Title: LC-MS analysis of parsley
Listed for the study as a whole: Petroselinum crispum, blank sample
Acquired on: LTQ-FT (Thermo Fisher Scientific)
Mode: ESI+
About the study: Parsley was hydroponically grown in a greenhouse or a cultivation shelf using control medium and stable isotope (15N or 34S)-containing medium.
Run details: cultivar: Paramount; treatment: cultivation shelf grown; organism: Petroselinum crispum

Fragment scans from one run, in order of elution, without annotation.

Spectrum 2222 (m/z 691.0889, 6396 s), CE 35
352.054  113
358.782  198
450.509  199
481.135  256
481.574  115
497.765  185
502.560  116
502.613  570
517.474  144
517.722  338
518.097  216
518.257  122
518.338  189
518.845  240
519.216  353
520.855  182
528.134  129
528.652  163
560.322  271
560.892  115
561.200  444
563.836  363
614.301  1000
675.758  351
676.422  113
676.585  171
677.025  279
691.086  603

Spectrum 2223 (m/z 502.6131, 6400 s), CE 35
140.933  384
146.117  431
149.808  399
150.962  270
153.879  402
153.950  324
247.730  477
309.225  299
309.270  355
393.124  329
397.248  344
397.287  325
415.864  408
421.269  387
440.490  386
450.510  774
450.773  767
479.858  892
480.496  864
480.672  429
481.139  1000

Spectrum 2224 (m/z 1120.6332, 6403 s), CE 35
425.278  276
502.598  539
505.359  225
505.966  220
516.975  385
517.468  289
517.717  869
517.968  494
518.464  294
518.723  295
518.843  388
519.214  540
519.596  300
520.344  230
520.468  292
520.716  234
560.765  374
561.196  503
562.954  1000
614.746  495
615.792  295
747.089  503
748.653  523
750.201  554
839.169  312
841.123  264
843.104  985
964.833  503

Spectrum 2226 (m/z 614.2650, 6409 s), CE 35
183.139  177
183.162  223
425.207  192
425.281  467
471.227  257
481.785  529
497.432  179
503.365  336
508.212  167
515.863  421
516.235  172
517.720  755
518.090  459
518.337  251
518.587  174
518.838  215
519.217  588
522.567  171
523.363  187
523.488  253
528.382  171
560.326  1000
561.202  373
561.634  400
562.831  192
563.103  249
563.827  314
611.610  323

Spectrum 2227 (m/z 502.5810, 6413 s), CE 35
129.927  263
163.039  208
164.148  192
164.166  243
198.162  282
221.012  262
239.868  186
239.916  258
250.309  225
274.961  246
283.916  190
327.736  204
338.959  404
401.680  257
401.807  246
404.878  280
420.794  305
437.999  224
438.146  212
442.056  218
442.104  194
453.117  254
453.228  205
459.091  218
464.980  197
480.492  509
481.241  338
502.587  1000

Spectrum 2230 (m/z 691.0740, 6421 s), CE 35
265.154  135
287.942  112
327.722  308
425.274  223
435.934  163
436.018  119
442.681  130
442.952  104
481.102  112
481.237  135
481.888  122
491.323  120
497.759  138
518.839  243
519.591  137
539.584  138
539.662  114
544.994  117
552.756  152
602.162  124
629.929  125
629.964  118
630.386  126
673.361  108
675.437  141
675.755  240
689.087  148
691.064  1000

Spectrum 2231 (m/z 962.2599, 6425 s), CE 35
327.727  352
425.291  314
481.138  429
481.781  217
483.072  268
516.977  286
517.721  331
518.962  247
519.216  454
519.593  311
519.714  313
520.337  393
537.575  217
552.865  549
560.328  414
560.762  307
601.566  227
612.652  345
613.694  280
614.747  486
677.028  440
691.096  1000
748.642  458
750.211  634
839.181  343
847.090  379
959.681  347
962.254  891

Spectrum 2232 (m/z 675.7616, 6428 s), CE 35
305.284  197
370.353  170
386.904  173
409.380  163
450.501  385
480.492  456
481.139  527
483.074  430
502.605  357
517.722  1000
518.462  227
519.340  229
519.583  274
520.281  192
520.467  515
520.721  514
520.968  252
521.808  181
552.590  172
560.324  572
561.202  859
610.392  205
612.655  761
613.870  197
614.736  312
615.797  376
654.394  191
673.448  174

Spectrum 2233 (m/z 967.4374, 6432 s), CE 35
394.991  206
425.768  211
425.901  200
450.220  278
481.132  500
481.243  226
502.067  196
515.371  264
517.221  194
517.348  317
517.582  193
517.720  506
518.467  437
518.591  341
518.835  297
560.328  504
560.762  271
561.194  271
562.219  257
563.840  402
672.996  223
675.328  205
675.749  567
691.098  1000
748.650  641
846.077  239
847.070  412
959.678  801
